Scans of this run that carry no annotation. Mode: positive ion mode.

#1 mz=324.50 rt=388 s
321.0945 -- 10000 | 307.1158 -- 8120 | 305.1202 -- 7174 | 319.1023 -- 4003 | 265.0363 -- 3054 | 317.1458 -- 2894 | 306.1282 -- 2847 | 308.1234 -- 2692 | 301.1400 -- 2666 | 133.0859 -- 2590
173.0804 -- 2382 | 322.1012 -- 2313 | 87.0417 -- 2286 | 305.0612 -- 2265 | 249.0597 -- 2228 | 263.1483 -- 2097 | 175.0967 -- 1948 | 89.0597 -- 1855

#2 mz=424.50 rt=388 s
416.2111 -- 10000 | 421.1696 -- 8408 | 409.1462 -- 6377 | 188.0694 -- 5767 | 407.1890 -- 5454 | 265.0309 -- 4802 | 205.0970 -- 4280 | 407.1331 -- 3792 | 410.2251 -- 3535 | 404.2084 -- 3503
295.1023 -- 3459 | 385.2047 -- 3423 | 133.0856 -- 3250 | 185.1154 -- 3196 | 405.1674 -- 3042 | 418.2243 -- 3013 | 331.1599 -- 2991 | 411.1629 -- 2778

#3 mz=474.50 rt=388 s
467.1899 -- 10000 | 451.2159 -- 8433 | 445.1230 -- 7847 | 341.0186 -- 7563 | 465.1964 -- 7559 | 429.0909 -- 5928 | 453.1730 -- 4585 | 446.1230 -- 4185 | 430.0890 -- 3765 | 469.1742 -- 3381
342.0200 -- 3157 | 369.1241 -- 3125 | 468.1954 -- 3101 | 447.1187 -- 3057 | 464.2233 -- 2468 | 443.2169 -- 2448 | 295.1032 -- 2216 | 221.0842 -- 1914

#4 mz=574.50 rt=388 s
561.2676 -- 10000 | 559.2543 -- 9219 | 572.2894 -- 6191 | 557.2307 -- 5728 | 555.2218 -- 4678 | 433.2117 -- 4231 | 562.2670 -- 3511 | 281.0133 -- 3115 | 571.3013 -- 3091 | 336.1575 -- 2661
569.2281 -- 2482 | 442.2474 -- 2454 | 571.2336 -- 2411 | 221.0838 -- 2391 | 560.2569 -- 2094 | 553.1922 -- 2081 | 567.2196 -- 1942 | 265.0328 -- 1902

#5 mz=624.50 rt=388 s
610.1807 -- 10000 | 611.2943 -- 6411 | 355.0702 -- 5723 | 611.1813 -- 4778 | 612.1822 -- 3899 | 613.1888 -- 2837 | 356.0723 -- 2488 | 612.2930 -- 2250 | 602.3051 -- 2153 | 357.0658 -- 1880
221.0837 -- 1787 | 618.4073 -- 1490 | 610.3465 -- 1388 | 621.2024 -- 1235 | 602.2311 -- 1184 | 608.3318 -- 1152 | 605.0477 -- 1114 | 605.2814 -- 1114

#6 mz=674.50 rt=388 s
653.3719 -- 10000 | 429.0840 -- 7075 | 670.3223 -- 5518 | 658.2808 -- 5283 | 341.0164 -- 5259 | 655.3510 -- 5098 | 355.0659 -- 4966 | 221.0854 -- 4651 | 654.3851 -- 4358 | 656.3488 -- 4187
281.0064 -- 4050 | 431.0688 -- 3694 | 671.3415 -- 3665 | 654.3486 -- 3645 | 657.2876 -- 3625 | 206.9793 -- 3584 | 658.4158 -- 3462 | 672.3375 -- 3306

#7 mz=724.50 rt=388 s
281.0053 -- 10000 | 713.2104 -- 5972 | 265.0319 -- 5376 | 717.3281 -- 4817 | 561.0266 -- 4504 | 721.3919 -- 3972 | 711.2170 -- 3945 | 281.9976 -- 3547 | 719.3042 -- 3401 | 717.2596 -- 3396
701.3121 -- 3384 | 567.1879 -- 3044 | 713.3353 -- 2822 | 663.3530 -- 2722 | 633.2722 -- 2659 | 249.0582 -- 2346 | 720.7169 -- 2269 | 705.3208 -- 2245

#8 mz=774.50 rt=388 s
750.4597 -- 10000 | 759.2244 -- 9375 | 766.4412 -- 6021 | 767.4277 -- 5317 | 759.3275 -- 4939 | 281.0102 -- 4092 | 760.2252 -- 3523 | 623.0395 -- 3491 | 751.4609 -- 3333 | 761.2047 -- 3003
649.2504 -- 2932 | 768.8993 -- 2820 | 767.1929 -- 2817 | 764.4671 -- 2812 | 758.2194 -- 2656 | 757.2156 -- 2646 | 769.4633 -- 2469 | 756.3663 -- 2278

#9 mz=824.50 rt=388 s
281.0116 -- 10000 | 805.3091 -- 8022 | 265.0291 -- 7520 | 565.0560 -- 5625 | 813.2558 -- 5059 | 815.4274 -- 4224 | 815.2983 -- 4221 | 551.0791 -- 4199 | 112.8968 -- 4116 | 356.0808 -- 3647
355.0709 -- 3643 | 406.9431 -- 3608 | 243.0584 -- 3486 | 821.3686 -- 3391 | 820.2738 -- 3389 | 816.2664 -- 3379 | 810.7802 -- 3369 | 811.2789 -- 3369

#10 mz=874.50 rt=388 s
852.4454 -- 10000 | 281.0102 -- 9644 | 863.4632 -- 6377 | 858.6501 -- 6362 | 856.4808 -- 6353 | 861.4103 -- 6021 | 860.8964 -- 5571 | 867.4771 -- 4834 | 858.3830 -- 4771 | 274.0925 -- 4519
863.1852 -- 3987 | 869.0509 -- 3628 | 265.0342 -- 3577 | 871.2200 -- 3203 | 243.0540 -- 3198 | 868.4044 -- 3198 | 206.9846 -- 2761 | 283.0135 -- 2739

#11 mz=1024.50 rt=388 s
1000.5778 -- 10000 | 1006.5005 -- 7261 | 1018.0615 -- 6904 | 1012.5716 -- 6372 | 1005.2704 -- 6353 | 281.0109 -- 5552 | 1003.9438 -- 4534 | 1002.6734 -- 4531 | 1002.1905 -- 4529 | 1003.4755 -- 4111
206.9793 -- 3926 | 1018.8458 -- 3652 | 1015.1707 -- 3647 | 1012.9221 -- 3643 | 1009.7693 -- 3638 | 1010.7120 -- 3638 | 1006.2541 -- 3630 | 1006.3437 -- 3630

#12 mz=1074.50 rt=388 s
1068.2808 -- 10000 | 1018.3099 -- 7344 | 1068.4806 -- 4434 | 281.0095 -- 4421 | 1060.8221 -- 4163 | 1058.6818 -- 3850 | 1072.4497 -- 3323 | 1054.6621 -- 3293 | 1026.4872 -- 3276 | 1064.6157 -- 2759
1050.7910 -- 2739 | 1072.8892 -- 2216 | 1067.6868 -- 2209 | 1068.0560 -- 2209 | 1066.2383 -- 2208 | 1051.8625 -- 2194 | 1024.7595 -- 2164 | 1018.0796 -- 2158

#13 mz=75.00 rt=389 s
59.0496 -- 10000 | 69.0450 -- 2413 | 61.0342 -- 1483 | 53.0028 -- 1395 | 60.0490 -- 1097 | 55.0552 -- 704 | 60.0821 -- 607 | 53.0384 -- 603 | 72.0810 -- 560 | 58.0312 -- 436
56.0516 -- 431 | 65.0375 -- 399 | 73.0664 -- 317 | 51.0222 -- 293 | 70.0678 -- 275 | 58.0629 -- 220 | 57.0344 -- 218 | 70.0551 -- 208

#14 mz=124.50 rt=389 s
118.0850 -- 10000 | 58.0646 -- 7446 | 59.0473 -- 3967 | 73.0638 -- 3828 | 121.0261 -- 3154 | 65.0381 -- 2404 | 55.0540 -- 2046 | 91.0526 -- 1964 | 59.0724 -- 1844 | 70.0637 -- 1765
108.0803 -- 1733 | 119.0885 -- 1582 | 67.0529 -- 1572 | 121.0985 -- 1530 | 109.0725 -- 1442 | 72.0805 -- 1180 | 120.0782 -- 1147 | 106.0646 -- 1080

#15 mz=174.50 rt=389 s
146.0598 -- 10000 | 118.0640 -- 8813 | 124.0495 -- 8188 | 144.0780 -- 4419 | 162.1123 -- 4014 | 143.0718 -- 3765 | 115.0534 -- 3516 | 149.0217 -- 2915 | 91.0528 -- 2705 | 142.0640 -- 2625
117.0577 -- 2544 | 120.0810 -- 2125 | 73.0627 -- 1562 | 157.0904 -- 1473 | 105.0684 -- 1450 | 130.0727 -- 1431 | 135.1011 -- 1389 | 170.0597 -- 1364

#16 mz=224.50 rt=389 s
120.0805 -- 10000 | 207.1118 -- 5854 | 146.0600 -- 5830 | 188.0699 -- 5693 | 118.0656 -- 4668 | 103.0553 -- 2096 | 144.0805 -- 2078 | 143.0736 -- 1659 | 208.1151 -- 1628 | 161.1055 -- 1487
121.0837 -- 1339 | 115.0557 -- 1279 | 147.0625 -- 1251 | 131.0481 -- 1237 | 132.0807 -- 1232 | 189.0748 -- 1088 | 117.0583 -- 1058 | 130.0658 -- 1057

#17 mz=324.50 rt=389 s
321.0976 -- 10000 | 307.1103 -- 9994 | 305.1209 -- 8610 | 319.1098 -- 3990 | 301.1383 -- 3592 | 217.1029 -- 3350 | 87.0433 -- 2967 | 317.1626 -- 2934 | 209.1113 -- 2797 | 315.2378 -- 2559
249.0582 -- 2280 | 304.1827 -- 2250 | 265.0397 -- 2222 | 133.0852 -- 2194 | 318.1347 -- 2139 | 129.0532 -- 2112 | 163.0974 -- 2109 | 263.1470 -- 2078

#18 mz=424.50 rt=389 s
421.1534 -- 10000 | 416.2097 -- 8636 | 407.1805 -- 8485 | 409.1403 -- 6917 | 205.0954 -- 4772 | 410.2189 -- 4492 | 188.0705 -- 4068 | 133.0849 -- 3840 | 405.1563 -- 3759 | 227.0756 -- 3698
408.1817 -- 3537 | 341.0211 -- 3397 | 249.0601 -- 3362 | 221.0804 -- 3174 | 295.1007 -- 3008 | 406.1729 -- 3002 | 265.0345 -- 2997 | 404.2105 -- 2820

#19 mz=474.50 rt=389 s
467.1942 -- 10000 | 451.2126 -- 9971 | 465.1951 -- 7700 | 341.0169 -- 6079 | 445.1190 -- 5010 | 453.1823 -- 4451 | 429.0898 -- 4136 | 452.2193 -- 3542 | 147.0659 -- 2859 | 468.1947 -- 2449
466.2000 -- 2424 | 469.1753 -- 2400 | 221.0874 -- 2328 | 281.0533 -- 2148 | 342.0217 -- 2141 | 446.1247 -- 2041 | 443.2151 -- 2030 | 207.0330 -- 1868

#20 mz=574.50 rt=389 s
561.2651 -- 10000 | 559.2535 -- 7393 | 571.2469 -- 5352 | 563.2397 -- 3057 | 557.2175 -- 2876 | 572.2830 -- 2734 | 553.2097 -- 2678 | 569.2460 -- 2664 | 560.2673 -- 2106 | 555.1838 -- 2046
551.2311 -- 1923 | 281.0114 -- 1793 | 555.2431 -- 1581 | 433.2124 -- 1500 | 521.2900 -- 1355 | 544.2031 -- 1270 | 560.0892 -- 1235 | 559.2050 -- 1113

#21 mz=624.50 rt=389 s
610.1851 -- 10000 | 611.1865 -- 7529 | 355.0699 -- 4736 | 612.1727 -- 4663 | 611.2900 -- 2812 | 610.3235 -- 1798 | 617.4008 -- 1564 | 601.2100 -- 1461 | 614.1927 -- 1274 | 356.0748 -- 1273
613.2411 -- 1242 | 281.0429 -- 1224 | 221.0855 -- 1195 | 267.0030 -- 1169 | 614.3528 -- 1131 | 357.0685 -- 1085 | 612.3023 -- 1028 | 613.1876 -- 994

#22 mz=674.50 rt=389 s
655.3702 -- 10000 | 653.3677 -- 7080 | 429.0904 -- 7056 | 671.2533 -- 5659 | 669.3357 -- 5229 | 654.3408 -- 5171 | 659.2266 -- 5015 | 654.2330 -- 4429 | 670.3551 -- 4177 | 661.4120 -- 4121
281.0052 -- 3772 | 341.0165 -- 3621 | 600.3985 -- 3394 | 655.3064 -- 2937 | 355.0722 -- 2822 | 660.3144 -- 2659 | 658.2971 -- 2644 | 295.0973 -- 2556

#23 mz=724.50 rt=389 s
716.3386 -- 10000 | 705.2667 -- 7627 | 720.3695 -- 7383 | 716.8285 -- 7319 | 701.3650 -- 7241 | 717.3291 -- 7026 | 722.3253 -- 6680 | 717.4222 -- 6655 | 706.0891 -- 6602 | 701.2772 -- 6597
715.3567 -- 6030 | 712.2768 -- 6016 | 703.3108 -- 5977 | 707.1328 -- 5947 | 717.2522 -- 5029 | 704.4240 -- 4617 | 281.0068 -- 4197 | 714.3540 -- 4016

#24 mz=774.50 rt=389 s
766.4327 -- 10000 | 750.4501 -- 7539 | 759.2251 -- 7305 | 281.0132 -- 6670 | 760.2421 -- 6538 | 762.2323 -- 5713 | 751.4583 -- 5669 | 758.2401 -- 4939 | 265.0391 -- 4607 | 756.5123 -- 4138
589.2847 -- 4109 | 761.2392 -- 3916 | 112.8945 -- 3821 | 759.3817 -- 3110 | 418.8002 -- 3079 | 415.0327 -- 3064 | 769.3037 -- 2876 | 525.0837 -- 2585

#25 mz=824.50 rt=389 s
281.0057 -- 10000 | 809.2392 -- 6772 | 803.3290 -- 6387 | 810.4505 -- 5229 | 243.0528 -- 4526 | 808.4367 -- 4478 | 265.0361 -- 4287 | 817.4237 -- 4155 | 817.5257 -- 3752 | 805.1763 -- 3723
810.5417 -- 3389 | 245.0617 -- 3296 | 821.6658 -- 3008 | 633.2697 -- 2996 | 813.2615 -- 2993 | 809.4537 -- 2986 | 750.4611 -- 2876 | 656.1779 -- 2688

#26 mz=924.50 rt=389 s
922.2636 -- 10000 | 908.2383 -- 9922 | 906.2670 -- 9910 | 910.3921 -- 8694 | 265.0374 -- 6422 | 922.3622 -- 6251 | 921.2132 -- 6244 | 281.0135 -- 5217 | 922.0328 -- 5013 | 916.3931 -- 4984
904.2749 -- 4952 | 894.8125 -- 4926 | 910.2344 -- 3727 | 909.4165 -- 3723 | 907.5776 -- 3720 | 902.4964 -- 3710 | 902.8528 -- 3710 | 112.8946 -- 3513

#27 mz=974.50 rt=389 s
968.3521 -- 10000 | 281.0122 -- 9229 | 961.6390 -- 5776 | 956.7639 -- 5762 | 970.7433 -- 4146 | 962.4186 -- 4128 | 959.1618 -- 4121 | 953.8594 -- 4111 | 971.7437 -- 3765 | 969.2360 -- 3760
796.9902 -- 3757 | 966.2181 -- 3752 | 953.1542 -- 3728 | 972.6274 -- 3320 | 968.8785 -- 3313 | 966.8312 -- 3311 | 965.4703 -- 3308 | 965.5581 -- 3308

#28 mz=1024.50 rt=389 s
1010.5234 -- 10000 | 1011.2867 -- 7778 | 1021.4580 -- 6758 | 1004.4197 -- 6699 | 1004.6828 -- 6699 | 970.4925 -- 6533 | 1022.4913 -- 4470 | 1014.6129 -- 4453 | 1009.7309 -- 4443 | 1010.0566 -- 4443
1002.9328 -- 4429 | 955.3168 -- 4321 | 904.1390 -- 4204 | 1022.7006 -- 3926 | 1013.6549 -- 3337 | 1006.3123 -- 3328 | 993.6116 -- 3306 | 281.0125 -- 3245

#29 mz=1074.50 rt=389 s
1063.2062 -- 10000 | 1041.4272 -- 9897 | 1068.2784 -- 6724 | 1060.3766 -- 6714 | 1062.6075 -- 5552 | 1054.5208 -- 5532 | 1072.2601 -- 4463 | 1068.0745 -- 4456 | 1064.4037 -- 4446 | 1059.9760 -- 4438
1058.3582 -- 4434 | 1054.5574 -- 4426 | 938.4557 -- 4175 | 282.0055 -- 3462 | 281.0112 -- 3455 | 1072.8706 -- 3376 | 1065.8649 -- 3337 | 1057.1042 -- 3323

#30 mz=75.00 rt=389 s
59.0487 -- 10000 | 69.0431 -- 2676 | 53.0018 -- 2075 | 72.0806 -- 1558 | 60.0465 -- 1099 | 61.0379 -- 836 | 67.0523 -- 660 | 58.0672 -- 634 | 58.0329 -- 630 | 61.0261 -- 598
70.0658 -- 559 | 53.0375 -- 518 | 55.0514 -- 453 | 56.0479 -- 418 | 68.0524 -- 377 | 51.0269 -- 327 | 63.9975 -- 242 | 60.0776 -- 162

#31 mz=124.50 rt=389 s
118.0854 -- 10000 | 58.0649 -- 5000 | 59.0486 -- 3662 | 73.0647 -- 2778 | 65.0378 -- 2228 | 59.0713 -- 1956 | 72.0794 -- 1666 | 70.0652 -- 1339 | 77.0399 -- 1316 | 91.0548 -- 1310
120.0809 -- 1285 | 117.0631 -- 1271 | 108.0775 -- 1256 | 67.0499 -- 1016 | 105.0694 -- 970 | 71.0463 -- 853 | 93.0553 -- 814 | 119.0859 -- 793

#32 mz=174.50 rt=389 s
124.0500 -- 10000 | 118.0643 -- 8584 | 146.0607 -- 8076 | 143.0720 -- 6187 | 115.0550 -- 4050 | 117.0570 -- 3962 | 91.0541 -- 3562 | 144.0788 -- 3384 | 149.0240 -- 2573 | 142.0663 -- 2502
116.0613 -- 1929 | 162.1143 -- 1868 | 145.0771 -- 1797 | 135.0437 -- 1792 | 163.0396 -- 1742 | 120.0828 -- 1737 | 135.1014 -- 1484 | 119.0700 -- 1479

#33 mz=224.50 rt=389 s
120.0821 -- 10000 | 207.1148 -- 5977 | 188.0730 -- 5020 | 146.0613 -- 5015 | 118.0666 -- 3352 | 161.1091 -- 2095 | 103.0551 -- 1781 | 208.1175 -- 1757 | 144.0822 -- 1667 | 131.0517 -- 1379
143.0753 -- 1257 | 189.0755 -- 1233 | 121.0860 -- 1205 | 149.0608 -- 1024 | 132.0819 -- 1006 | 205.1624 -- 984 | 136.0777 -- 956 | 166.0888 -- 924

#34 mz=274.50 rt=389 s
149.0235 -- 10000 | 150.0269 -- 1254 | 207.1192 -- 1179 | 261.1342 -- 939 | 163.0977 -- 701 | 239.1509 -- 694 | 205.0868 -- 587 | 133.0853 -- 556 | 89.0597 -- 385 | 87.0442 -- 366
120.0791 -- 348 | 131.0702 -- 346 | 253.1294 -- 317 | 201.0456 -- 310 | 221.1120 -- 296 | 151.0961 -- 294 | 175.0872 -- 284 | 265.0341 -- 279

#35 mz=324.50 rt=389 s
321.0919 -- 10000 | 307.1124 -- 7998 | 305.1194 -- 7697 | 87.0439 -- 2714 | 319.1032 -- 2441 | 317.1155 -- 2324 | 221.1068 -- 2257 | 265.0367 -- 2229 | 301.1403 -- 2212 | 263.1483 -- 2168
183.1086 -- 1927 | 111.1177 -- 1911 | 133.0830 -- 1891 | 322.1060 -- 1747 | 163.1002 -- 1707 | 233.0422 -- 1628 | 207.1187 -- 1615 | 217.1051 -- 1608

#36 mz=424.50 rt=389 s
416.2167 -- 10000 | 407.1891 -- 8996 | 421.1672 -- 7558 | 207.1180 -- 6155 | 331.1644 -- 6057 | 406.1829 -- 5493 | 265.0391 -- 5404 | 409.1664 -- 5284 | 207.0323 -- 5133 | 188.0721 -- 4649
133.0871 -- 4254 | 295.1099 -- 4176 | 408.2126 -- 4172 | 420.1857 -- 4012 | 410.2254 -- 3841 | 405.1626 -- 3828 | 227.0805 -- 3655 | 221.0861 -- 3535

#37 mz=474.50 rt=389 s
467.1962 -- 10000 | 451.2151 -- 8784 | 465.1955 -- 7817 | 445.1261 -- 6299 | 341.0198 -- 5122 | 453.1777 -- 5010 | 429.0927 -- 4001 | 446.1214 -- 3213 | 452.2071 -- 3208 | 443.2125 -- 3184
469.1848 -- 2854 | 342.0190 -- 2495 | 431.0886 -- 1970 | 466.2032 -- 1963 | 221.0858 -- 1864 | 463.1787 -- 1821 | 468.1960 -- 1718 | 430.0963 -- 1697

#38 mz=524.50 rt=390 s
281.0499 -- 10000 | 505.2994 -- 8896 | 511.2069 -- 6382 | 506.3008 -- 5796 | 521.3003 -- 4968 | 503.1046 -- 3967 | 282.0532 -- 3831 | 509.2226 -- 3494 | 515.2333 -- 3455 | 519.1417 -- 3423
522.3031 -- 3254 | 504.2810 -- 2544 | 507.2968 -- 2507 | 504.1084 -- 2491 | 505.1352 -- 2349 | 147.0670 -- 2322 | 501.2642 -- 2275 | 283.0507 -- 2164

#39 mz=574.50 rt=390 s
561.2668 -- 10000 | 559.2487 -- 8730 | 571.2366 -- 4697 | 557.2228 -- 4690 | 555.2091 -- 4492 | 572.2925 -- 3997 | 560.2613 -- 2915 | 565.2686 -- 2350 | 558.2739 -- 2291 | 563.2719 -- 1968
564.2569 -- 1925 | 433.2073 -- 1816 | 281.0082 -- 1801 | 562.2756 -- 1742 | 568.2249 -- 1741 | 569.2429 -- 1650 | 551.2216 -- 1533 | 553.2052 -- 1495

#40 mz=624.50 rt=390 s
610.1788 -- 10000 | 611.1860 -- 5806 | 355.0674 -- 5278 | 611.2928 -- 4814 | 612.1800 -- 3777 | 610.3147 -- 2859 | 613.1932 -- 1984 | 356.0700 -- 1859 | 615.2421 -- 1564 | 281.0483 -- 1368
612.3201 -- 1343 | 607.2173 -- 1266 | 613.2867 -- 1261 | 221.0820 -- 1237 | 594.2675 -- 1213 | 614.3717 -- 1122 | 603.2758 -- 1107 | 570.3100 -- 1077

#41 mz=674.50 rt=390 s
670.3350 -- 10000 | 655.3527 -- 6807 | 669.3505 -- 4709 | 672.3461 -- 4331 | 654.3311 -- 4026 | 657.2502 -- 4009 | 653.3852 -- 3882 | 429.0846 -- 3777 | 355.0719 -- 3335 | 654.3959 -- 3147
655.1602 -- 3022 | 265.0328 -- 2964 | 671.3512 -- 2910 | 430.0898 -- 2854 | 661.2462 -- 2771 | 669.2632 -- 2542 | 663.2848 -- 2529 | 659.4188 -- 2517

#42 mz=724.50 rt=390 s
717.3267 -- 10000 | 716.3451 -- 6865 | 712.3361 -- 6694 | 701.3384 -- 5249 | 281.0131 -- 3816 | 706.4018 -- 3767 | 714.3440 -- 3501 | 707.2126 -- 3455 | 714.4150 -- 2729 | 720.3563 -- 2727
702.3071 -- 2693 | 702.4159 -- 2693 | 719.2234 -- 2289 | 707.3314 -- 2108 | 706.0429 -- 2100 | 703.1347 -- 2095 | 703.2688 -- 2095 | 716.8326 -- 1824

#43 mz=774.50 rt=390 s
758.2207 -- 10000 | 751.4621 -- 8516 | 766.4304 -- 8384 | 759.2206 -- 7754 | 750.4464 -- 7310 | 760.2247 -- 6743 | 503.1118 -- 4805 | 761.2180 -- 4485 | 281.0099 -- 3479 | 755.1996 -- 3235
764.3591 -- 2847 | 757.2037 -- 2646 | 768.3355 -- 2467 | 763.2155 -- 2439 | 756.5345 -- 2428 | 757.3550 -- 2024 | 265.0412 -- 1688 | 765.1871 -- 1628

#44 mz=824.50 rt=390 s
818.3268 -- 10000 | 812.3453 -- 9126 | 810.4650 -- 8286 | 281.0103 -- 8101 | 801.3787 -- 7876 | 805.3865 -- 7432 | 811.2584 -- 6631 | 806.8638 -- 6611 | 804.6674 -- 6240 | 245.0684 -- 5967
821.8796 -- 4639 | 807.2289 -- 4133 | 798.5914 -- 4131 | 816.8578 -- 3772 | 821.4872 -- 3337 | 819.3918 -- 3333 | 813.4440 -- 3320 | 803.3392 -- 3298

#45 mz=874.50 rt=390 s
854.4357 -- 10000 | 281.0146 -- 5781 | 872.3398 -- 5405 | 864.0231 -- 4399 | 633.2646 -- 3767 | 861.4056 -- 3765 | 854.3655 -- 3750 | 265.0363 -- 3667 | 862.8113 -- 3140 | 114.8918 -- 3120
752.3807 -- 2932 | 112.8949 -- 2634 | 860.8462 -- 2510 | 854.6173 -- 2500 | 852.7770 -- 2498 | 851.2930 -- 2495 | 794.8860 -- 2411 | 751.8850 -- 2345

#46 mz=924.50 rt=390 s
907.2482 -- 10000 | 912.9189 -- 6660 | 910.4949 -- 6650 | 902.1650 -- 6621 | 903.9262 -- 6265 | 906.2448 -- 6250 | 917.3809 -- 5840 | 910.5947 -- 5820 | 908.8157 -- 5815 | 281.0063 -- 5103
914.3966 -- 5039 | 906.4963 -- 5020 | 910.2709 -- 4988 | 909.0157 -- 4985 | 908.2560 -- 4597 | 909.3851 -- 4580 | 916.2301 -- 4170 | 907.1646 -- 4150

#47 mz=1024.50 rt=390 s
1004.6098 -- 10000 | 1014.4549 -- 7593 | 283.0235 -- 6064 | 848.3247 -- 5210 | 1002.4895 -- 5200 | 1021.3621 -- 4763 | 1020.1078 -- 4761 | 112.8936 -- 4468 | 281.0039 -- 3997 | 1006.5941 -- 3828
1020.7574 -- 3809 | 1015.4582 -- 3799 | 1006.9346 -- 3784 | 1007.0486 -- 3784 | 1007.6518 -- 3784 | 999.4468 -- 3770 | 888.8907 -- 3555 | 1013.6094 -- 2847

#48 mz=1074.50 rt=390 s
1055.9883 -- 10000 | 1068.4801 -- 8047 | 1068.2162 -- 7983 | 1054.4514 -- 7930 | 1060.3019 -- 6626 | 1068.7078 -- 6035 | 1060.8217 -- 5303 | 1059.2373 -- 5298 | 1057.3104 -- 5293 | 1055.3643 -- 5288
1055.4744 -- 5288 | 1050.8729 -- 5278 | 1030.2094 -- 5225 | 1018.4821 -- 5195 | 1006.4955 -- 5166 | 888.3350 -- 4851 | 1067.8737 -- 4670 | 688.7541 -- 4272

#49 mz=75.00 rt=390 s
59.0487 -- 10000 | 69.0425 -- 2281 | 61.0348 -- 1313 | 53.0013 -- 1166 | 60.0456 -- 1021 | 55.0536 -- 942 | 53.0390 -- 659 | 72.0788 -- 453 | 60.0576 -- 379 | 72.0418 -- 345
71.0670 -- 343 | 70.0657 -- 275 | 73.0648 -- 246 | 60.9820 -- 192 | 56.0461 -- 183 | 58.0618 -- 159 | 58.8720 -- 131 | 63.0224 -- 129

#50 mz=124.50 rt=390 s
118.0870 -- 10000 | 58.0655 -- 4827 | 73.0641 -- 3569 | 65.0385 -- 3203 | 119.0886 -- 2026 | 121.0276 -- 1978 | 59.0484 -- 1909 | 70.0658 -- 1788 | 72.0797 -- 1783 | 91.0521 -- 1632
103.0553 -- 1473 | 120.0829 -- 1401 | 122.0951 -- 1366 | 77.0395 -- 1353 | 79.0520 -- 1140 | 89.0588 -- 1130 | 66.0406 -- 1126 | 57.0693 -- 1084

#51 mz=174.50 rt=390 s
146.0614 -- 10000 | 124.0526 -- 8647 | 118.0667 -- 7422 | 162.1138 -- 4028 | 115.0563 -- 3809 | 120.0820 -- 3323 | 143.0758 -- 3164 | 149.0247 -- 2952 | 144.0827 -- 2856 | 142.0674 -- 2549
117.0642 -- 2515 | 157.0935 -- 2328 | 135.0457 -- 2286 | 163.0408 -- 2244 | 105.0702 -- 1937 | 133.0665 -- 1785 | 91.0544 -- 1703 | 103.0434 -- 1611

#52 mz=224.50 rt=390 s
120.0811 -- 10000 | 207.1140 -- 5874 | 188.0715 -- 4229 | 146.0610 -- 3860 | 118.0657 -- 2759 | 161.1079 -- 2118 | 103.0533 -- 1838 | 208.1167 -- 1779 | 131.0506 -- 1409 | 121.0844 -- 1388
144.0812 -- 1255 | 189.0751 -- 1066 | 166.0869 -- 1063 | 136.0767 -- 880 | 143.0722 -- 853 | 205.1608 -- 843 | 149.0595 -- 840 | 132.0811 -- 815

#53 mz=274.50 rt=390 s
149.0232 -- 10000 | 205.0865 -- 1078 | 207.1177 -- 1058 | 150.0268 -- 1052 | 261.1357 -- 798 | 239.1504 -- 703 | 253.1342 -- 683 | 163.0981 -- 526 | 133.0867 -- 506 | 121.0274 -- 372
120.0794 -- 367 | 121.0834 -- 349 | 161.0974 -- 336 | 221.1185 -- 335 | 147.0688 -- 314 | 87.0446 -- 307 | 209.0991 -- 289 | 201.0475 -- 282

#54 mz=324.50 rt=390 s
305.1122 -- 10000 | 321.0949 -- 8946 | 307.1125 -- 7732 | 317.1223 -- 4216 | 133.0845 -- 3786 | 319.1067 -- 3278 | 263.1495 -- 3229 | 301.1401 -- 3120 | 207.1204 -- 2960 | 217.1051 -- 2816
265.0312 -- 2548 | 173.0802 -- 2416 | 279.1487 -- 2234 | 89.0580 -- 2218 | 195.1230 -- 2188 | 87.0435 -- 2102 | 319.1419 -- 2052 | 209.1125 -- 2042

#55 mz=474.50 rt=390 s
467.1924 -- 10000 | 451.2183 -- 8174 | 465.1991 -- 6909 | 445.1219 -- 4871 | 341.0204 -- 4761 | 429.0893 -- 3660 | 443.2165 -- 3572 | 469.1822 -- 3352 | 446.1258 -- 2527 | 453.1823 -- 2335
468.1982 -- 2252 | 221.0839 -- 2076 | 342.0244 -- 1879 | 447.1232 -- 1757 | 452.2203 -- 1703 | 430.0876 -- 1605 | 466.2008 -- 1544 | 460.2366 -- 1284

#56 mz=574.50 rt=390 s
559.2522 -- 10000 | 561.2662 -- 9019 | 560.2603 -- 2927 | 557.2097 -- 2656 | 571.2439 -- 2290 | 564.2790 -- 2229 | 563.2646 -- 2045 | 553.2112 -- 1989 | 555.2073 -- 1853 | 572.2741 -- 1749
557.2706 -- 1639 | 442.2460 -- 1459 | 433.2129 -- 1444 | 562.2645 -- 1379 | 567.2178 -- 1245 | 551.3018 -- 1227 | 556.2836 -- 1106 | 569.2305 -- 1075

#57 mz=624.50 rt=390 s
610.3172 -- 10000 | 610.1805 -- 9111 | 611.2916 -- 8921 | 355.0683 -- 8076 | 611.1859 -- 6157 | 612.1777 -- 5083 | 356.0709 -- 3914 | 612.3062 -- 2896 | 601.2387 -- 2854 | 357.0692 -- 2312
221.0849 -- 2102 | 613.2432 -- 2075 | 608.2808 -- 1803 | 617.3987 -- 1741 | 613.1759 -- 1615 | 594.2694 -- 1503 | 265.0330 -- 1387 | 295.1059 -- 1349

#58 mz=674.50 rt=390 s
670.3388 -- 10000 | 654.3575 -- 9146 | 669.3477 -- 7017 | 653.3640 -- 6943 | 341.0216 -- 6602 | 672.3356 -- 5737 | 658.3121 -- 5513 | 656.3589 -- 5293 | 265.0356 -- 5234 | 657.2757 -- 4932
281.0092 -- 4546 | 429.0920 -- 4443 | 655.3746 -- 4365 | 662.3563 -- 3650 | 671.2524 -- 3513 | 343.0355 -- 3435 | 664.5534 -- 3291 | 652.2113 -- 3259

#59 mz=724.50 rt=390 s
719.2609 -- 10000 | 703.2529 -- 9570 | 714.3484 -- 7749 | 701.2153 -- 6704 | 720.3525 -- 5781 | 717.3092 -- 5156 | 707.1548 -- 4810 | 562.2411 -- 4539 | 281.0151 -- 4451 | 701.3625 -- 4436
716.8306 -- 3843 | 718.2739 -- 3223 | 718.6782 -- 3208 | 719.3977 -- 3208 | 245.0698 -- 3206 | 715.3278 -- 3198 | 706.2951 -- 3179 | 707.4077 -- 2886

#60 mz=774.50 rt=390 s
766.4210 -- 10000 | 758.2198 -- 9058 | 759.2226 -- 6353 | 751.4572 -- 6328 | 750.4642 -- 4692 | 767.4108 -- 4141 | 760.2233 -- 4004 | 753.3299 -- 2583 | 761.2358 -- 2578 | 768.4548 -- 2236
755.3521 -- 2223 | 761.2958 -- 2123 | 281.0050 -- 2076 | 618.5036 -- 1898 | 589.3216 -- 1873 | 752.4427 -- 1860 | 765.1636 -- 1774 | 763.3931 -- 1769

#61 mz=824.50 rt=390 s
809.3854 -- 10000 | 281.0060 -- 6768 | 265.0332 -- 5933 | 815.3867 -- 4443 | 803.2654 -- 4392 | 243.0758 -- 4026 | 355.0745 -- 3679 | 245.0699 -- 3655 | 112.8988 -- 3447 | 283.0204 -- 3286
819.1816 -- 2957 | 807.6542 -- 2937 | 788.3934 -- 2900 | 282.0011 -- 2825 | 692.2350 -- 2717 | 615.6199 -- 2563 | 114.8942 -- 2520 | 564.7655 -- 2455

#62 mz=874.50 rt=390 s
856.6911 -- 10000 | 854.4728 -- 8877 | 863.4461 -- 5576 | 855.4102 -- 5552 | 112.8959 -- 4890 | 281.0137 -- 4812 | 868.3373 -- 4475 | 861.5069 -- 4458 | 862.4025 -- 4458 | 860.7881 -- 4456
853.3875 -- 4436 | 675.2191 -- 3945 | 245.0752 -- 3892 | 866.8190 -- 3352 | 863.4959 -- 3347 | 862.5085 -- 3345 | 842.4447 -- 3306 | 206.9797 -- 3291

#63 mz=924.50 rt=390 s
922.0001 -- 10000 | 922.0489 -- 4832 | 920.8569 -- 4807 | 907.2751 -- 4509 | 908.7816 -- 4177 | 902.6500 -- 2698 | 281.0137 -- 2510 | 920.4327 -- 2402 | 918.4629 -- 2400 | 907.3687 -- 2385
876.4797 -- 2345 | 243.0582 -- 2334 | 355.0718 -- 2239 | 206.9837 -- 2157 | 112.8967 -- 2122 | 691.2470 -- 2083 | 356.0785 -- 2059 | 538.6220 -- 1838

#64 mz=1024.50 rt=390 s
1009.8796 -- 10000 | 1005.5145 -- 8369 | 281.0168 -- 6670 | 1017.0840 -- 6367 | 1011.3093 -- 6348 | 1010.2535 -- 4194 | 1009.0151 -- 4192 | 1007.9656 -- 4189 | 1003.7285 -- 4182 | 1004.3013 -- 4182
1003.2632 -- 4180 | 1001.4838 -- 4177 | 896.2067 -- 3950 | 798.0825 -- 3728 | 1017.9394 -- 3159 | 1015.4807 -- 3154 | 1011.7603 -- 3149 | 1012.6744 -- 3149

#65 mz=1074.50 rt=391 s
1071.5231 -- 10000 | 1068.2867 -- 8447 | 1064.9884 -- 6133 | 1055.5548 -- 6128 | 1055.0477 -- 6108 | 1060.0491 -- 5786 | 1068.0692 -- 4233 | 1061.1989 -- 3828 | 1058.8585 -- 3823 | 1022.1476 -- 3757
245.0655 -- 3140 | 1070.4475 -- 3076 | 1068.8864 -- 3074 | 1069.2900 -- 3074 | 1066.9204 -- 3071 | 1061.5945 -- 3062 | 1008.3692 -- 2986 | 980.4559 -- 2944

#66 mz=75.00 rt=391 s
59.0482 -- 10000 | 69.0449 -- 1625 | 61.0295 -- 1530 | 53.0010 -- 930 | 57.0544 -- 916 | 60.0433 -- 854 | 51.0217 -- 727 | 55.0545 -- 566 | 65.0383 -- 514 | 73.0649 -- 469
53.0372 -- 403 | 72.0768 -- 398 | 70.0642 -- 392 | 56.0489 -- 286 | 60.0816 -- 229 | 58.0625 -- 203 | 57.0326 -- 128

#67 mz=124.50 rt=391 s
118.0866 -- 10000 | 59.0500 -- 5049 | 58.0659 -- 4368 | 73.0659 -- 3950 | 121.0286 -- 2878 | 65.0403 -- 2703 | 91.0543 -- 2147 | 119.0901 -- 1833 | 92.0507 -- 1759 | 79.0553 -- 1736
71.0497 -- 1716 | 59.0734 -- 1614 | 77.0409 -- 1387 | 109.0063 -- 1350 | 55.0556 -- 1298 | 114.0915 -- 1287 | 72.0809 -- 1132 | 117.0646 -- 1131

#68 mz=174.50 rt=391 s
146.0594 -- 10000 | 118.0633 -- 9834 | 124.0488 -- 9585 | 149.0226 -- 5811 | 162.1112 -- 5405 | 115.0530 -- 3977 | 120.0808 -- 3547 | 144.0789 -- 3501 | 143.0715 -- 3438 | 157.0967 -- 3291
117.0596 -- 3247 | 91.0534 -- 3218 | 135.0425 -- 3052 | 135.1013 -- 2505 | 142.0657 -- 2388 | 70.0635 -- 2380 | 170.0588 -- 2280 | 163.0375 -- 2000

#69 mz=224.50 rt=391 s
120.0814 -- 10000 | 207.1143 -- 5186 | 188.0713 -- 3440 | 146.0608 -- 3032 | 118.0655 -- 2004 | 161.1081 -- 1744 | 103.0554 -- 1685 | 208.1181 -- 1460 | 121.0843 -- 1300 | 131.0504 -- 1259
149.0604 -- 997 | 205.1600 -- 950 | 144.0802 -- 926 | 189.0760 -- 841 | 132.0808 -- 695 | 143.0721 -- 674 | 166.0872 -- 674 | 115.0545 -- 649

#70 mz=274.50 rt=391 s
149.0216 -- 10000 | 150.0245 -- 1285 | 207.1150 -- 1006 | 205.0825 -- 836 | 261.1327 -- 724 | 163.0954 -- 508 | 120.0794 -- 455 | 133.0845 -- 448 | 265.0310 -- 440 | 121.0252 -- 394
239.1464 -- 351 | 195.1136 -- 347 | 131.0684 -- 335 | 240.1437 -- 324 | 208.1186 -- 290 | 89.0573 -- 287 | 166.0822 -- 281 | 251.1962 -- 277

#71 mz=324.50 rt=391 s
321.0945 -- 10000 | 305.1230 -- 6498 | 307.1151 -- 6037 | 319.1273 -- 4973 | 301.1434 -- 4702 | 87.0442 -- 3367 | 317.1218 -- 3166 | 265.0345 -- 2591 | 311.1745 -- 2572 | 219.1304 -- 2510
221.0904 -- 2465 | 163.0999 -- 2276 | 217.1052 -- 2227 | 253.0041 -- 2158 | 322.0940 -- 2154 | 133.0908 -- 2099 | 253.1340 -- 2076 | 309.1617 -- 1966

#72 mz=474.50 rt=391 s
467.1876 -- 10000 | 451.2134 -- 7959 | 341.0168 -- 6440 | 465.1888 -- 6011 | 445.1165 -- 5566 | 453.1755 -- 3840 | 429.0883 -- 3728 | 446.1214 -- 2832 | 221.0819 -- 2522 | 469.1750 -- 2231
452.2187 -- 2192 | 468.1837 -- 2069 | 443.2087 -- 2019 | 430.0902 -- 1772 | 447.1206 -- 1736 | 147.0639 -- 1677 | 342.0140 -- 1608 | 369.1233 -- 1525

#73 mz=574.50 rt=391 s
561.2696 -- 10000 | 559.2599 -- 6855 | 557.2316 -- 5391 | 560.2589 -- 5088 | 555.2103 -- 4768 | 572.2812 -- 3306 | 571.2473 -- 2900 | 564.2899 -- 2712 | 442.2318 -- 2405 | 505.3000 -- 2272
503.2974 -- 2258 | 563.2957 -- 2234 | 554.2309 -- 1986 | 569.1995 -- 1931 | 562.2598 -- 1909 | 552.2115 -- 1896 | 551.2218 -- 1740 | 221.0864 -- 1603

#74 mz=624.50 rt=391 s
610.1878 -- 10000 | 610.3246 -- 9126 | 611.3085 -- 7656 | 355.0681 -- 6636 | 612.1876 -- 6064 | 611.1859 -- 5054 | 613.2155 -- 4458 | 612.3140 -- 3735 | 356.0765 -- 2284 | 615.2122 -- 1924
357.0677 -- 1893 | 221.0820 -- 1877 | 607.2161 -- 1814 | 614.1885 -- 1553 | 605.2759 -- 1458 | 617.4003 -- 1333 | 601.2470 -- 1274 | 607.3435 -- 1274

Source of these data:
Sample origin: Homo sapiens
Instrument: TripleTOF 5600+
Run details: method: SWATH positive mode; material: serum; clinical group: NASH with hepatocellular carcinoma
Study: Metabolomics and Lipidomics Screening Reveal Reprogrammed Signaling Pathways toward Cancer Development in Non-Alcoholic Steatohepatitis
